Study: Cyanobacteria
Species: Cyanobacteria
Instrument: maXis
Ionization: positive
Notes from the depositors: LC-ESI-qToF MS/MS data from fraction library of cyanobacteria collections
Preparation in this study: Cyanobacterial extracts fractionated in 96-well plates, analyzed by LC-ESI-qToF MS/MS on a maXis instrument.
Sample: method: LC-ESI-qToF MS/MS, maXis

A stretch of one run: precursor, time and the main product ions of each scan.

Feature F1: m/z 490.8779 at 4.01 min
277.951, 16; 289.944, 12; 317.936, 16; 324.051, 12; 442.844, 42; 443.845, 20; 444.838, 53; 445.839, 36; 488.883, 72; 490.882, 100

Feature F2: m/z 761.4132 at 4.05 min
193.085, 24; 247.129, 10; 303.120, 8; 305.135, 12; 357.202, 7; 359.216, 7; 391.207, 24; 392.212, 14; 393.223, 100; 394.226, 17

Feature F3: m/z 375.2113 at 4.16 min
191.067, 42; 193.084, 19; 229.120, 18; 247.100, 20; 289.136, 14; 357.207, 23; 358.211, 21; 359.216, 24; 373.234, 41; 375.214, 100

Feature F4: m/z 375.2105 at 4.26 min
137.055, 18; 193.083, 31; 231.137, 16; 233.117, 18; 285.111, 33; 287.128, 26; 288.124, 16; 358.216, 23; 359.214, 28; 375.215, 100

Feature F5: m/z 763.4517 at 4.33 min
193.083, 27; 207.098, 15; 233.114, 9; 357.204, 7; 359.216, 11; 391.210, 32; 392.211, 8; 393.224, 100; 394.228, 41; 395.241, 13

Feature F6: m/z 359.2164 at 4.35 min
151.121, 4; 161.094, 4; 168.183, 3; 182.091, 3; 222.132, 3; 234.086, 12; 341.202, 4; 342.143, 3; 357.202, 4; 359.220, 100

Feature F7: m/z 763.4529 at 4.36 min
161.056, 15; 181.082, 20; 193.086, 15; 257.104, 12; 265.106, 11; 359.219, 12; 391.204, 15; 392.210, 12; 393.226, 100; 394.229, 29

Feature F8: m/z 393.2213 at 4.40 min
151.040, 25; 193.085, 100; 194.090, 23; 207.099, 55; 219.100, 28; 265.102, 23; 305.139, 31; 359.218, 34; 360.218, 24; 393.221, 28

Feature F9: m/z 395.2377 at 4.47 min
193.083, 33; 207.099, 16; 235.132, 47; 249.146, 14; 307.150, 34; 345.244, 19; 359.222, 19; 361.233, 17; 362.240, 14; 395.239, 100

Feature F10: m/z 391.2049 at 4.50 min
149.022, 45; 151.037, 87; 191.068, 55; 193.084, 71; 205.085, 57; 233.112, 44; 235.132, 100; 357.206, 69; 361.237, 61; 391.206, 57

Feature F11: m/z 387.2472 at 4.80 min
101.081, 7; 149.093, 9; 167.099, 9; 207.095, 11; 290.741, 8; 307.164, 15; 309.206, 100; 310.206, 31; 385.238, 11; 387.244, 11

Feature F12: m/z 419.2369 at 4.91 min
179.069, 58; 219.101, 23; 221.115, 38; 233.114, 40; 247.130, 21; 291.120, 26; 309.204, 35; 331.150, 28; 333.170, 26; 419.240, 100

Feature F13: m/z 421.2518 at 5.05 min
179.069, 20; 219.100, 19; 221.117, 100; 292.165, 25; 293.170, 16; 331.149, 15; 333.164, 36; 387.247, 17; 419.241, 36; 421.253, 50

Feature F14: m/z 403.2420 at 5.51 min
178.094, 12; 179.070, 15; 219.100, 69; 274.155, 100; 291.158, 16; 315.157, 24; 385.237, 12; 386.247, 16; 401.227, 12; 403.246, 65

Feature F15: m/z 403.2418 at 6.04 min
178.097, 31; 179.069, 28; 195.097, 21; 219.098, 18; 220.106, 21; 275.127, 75; 317.173, 26; 385.238, 25; 401.228, 43; 403.246, 100

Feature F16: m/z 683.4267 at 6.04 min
164.076, 59; 248.136, 52; 276.027, 57; 288.174, 53; 323.217, 77; 359.223, 100; 370.151, 53; 385.249, 93; 519.423, 62; 597.312, 75

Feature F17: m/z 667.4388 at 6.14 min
239.095, 100; 257.106, 74; 275.118, 34; 276.120, 20; 335.190, 45; 336.199, 21; 353.199, 91; 371.210, 44; 372.211, 19; 535.328, 33

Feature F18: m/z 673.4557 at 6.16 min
191.069, 8; 245.112, 3; 257.110, 3; 337.236, 27; 338.236, 5; 341.208, 14; 357.205, 3; 359.220, 100; 360.221, 15; 361.232, 8

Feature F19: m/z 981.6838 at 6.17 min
239.095, 65; 257.106, 30; 275.117, 19; 335.189, 50; 353.199, 67; 354.208, 22; 371.212, 37; 535.328, 31; 667.445, 100; 668.445, 23

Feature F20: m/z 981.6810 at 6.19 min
239.095, 63; 257.106, 72; 275.116, 39; 335.191, 55; 353.199, 100; 371.211, 43; 372.216, 34; 535.332, 44; 667.444, 88; 668.446, 36

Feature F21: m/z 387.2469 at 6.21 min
47.023, 6; 171.037, 6; 201.144, 6; 239.093, 17; 247.165, 7; 306.171, 7; 326.219, 6; 339.222, 6; 385.234, 23; 387.250, 100

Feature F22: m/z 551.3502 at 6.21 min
111.035, 4; 157.082, 4; 199.072, 4; 210.086, 5; 235.129, 7; 243.098, 5; 287.148, 5; 305.155, 5; 425.261, 5; 551.354, 100

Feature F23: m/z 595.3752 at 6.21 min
257.109, 14; 259.176, 7; 277.115, 7; 279.206, 8; 294.110, 8; 296.230, 6; 337.245, 12; 487.047, 7; 593.475, 9; 595.380, 100

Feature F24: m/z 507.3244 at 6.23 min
231.113, 9; 239.095, 9; 311.207, 8; 327.179, 10; 381.206, 15; 388.261, 10; 451.352, 10; 453.338, 8; 486.310, 8; 507.327, 100

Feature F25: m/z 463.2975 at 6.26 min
188.069, 10; 211.074, 12; 229.077, 25; 246.971, 16; 286.143, 12; 335.183, 13; 353.207, 15; 377.200, 14; 447.344, 14; 463.302, 100

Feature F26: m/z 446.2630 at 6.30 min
198.089, 17; 227.129, 28; 247.088, 15; 270.147, 27; 337.235, 100; 338.235, 28; 353.197, 17; 428.261, 20; 443.244, 16; 446.267, 65

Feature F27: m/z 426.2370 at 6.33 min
124.140, 4; 167.008, 4; 229.081, 7; 273.055, 5; 299.249, 4; 359.217, 10; 360.219, 4; 367.177, 5; 388.256, 4; 426.241, 100

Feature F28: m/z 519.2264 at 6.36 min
116.049, 7; 138.038, 7; 231.110, 6; 255.097, 9; 257.093, 9; 297.118, 100; 298.120, 16; 412.159, 9; 482.765, 6; 519.232, 36

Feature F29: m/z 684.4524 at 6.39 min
207.100, 26; 208.106, 8; 335.195, 5; 337.236, 100; 338.240, 18; 339.258, 6; 361.230, 5; 370.215, 51; 371.218, 17; 372.221, 5

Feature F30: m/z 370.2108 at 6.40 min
143.924, 6; 151.125, 6; 211.062, 11; 213.080, 6; 229.074, 8; 323.137, 8; 335.185, 8; 337.208, 7; 353.206, 11; 370.214, 100
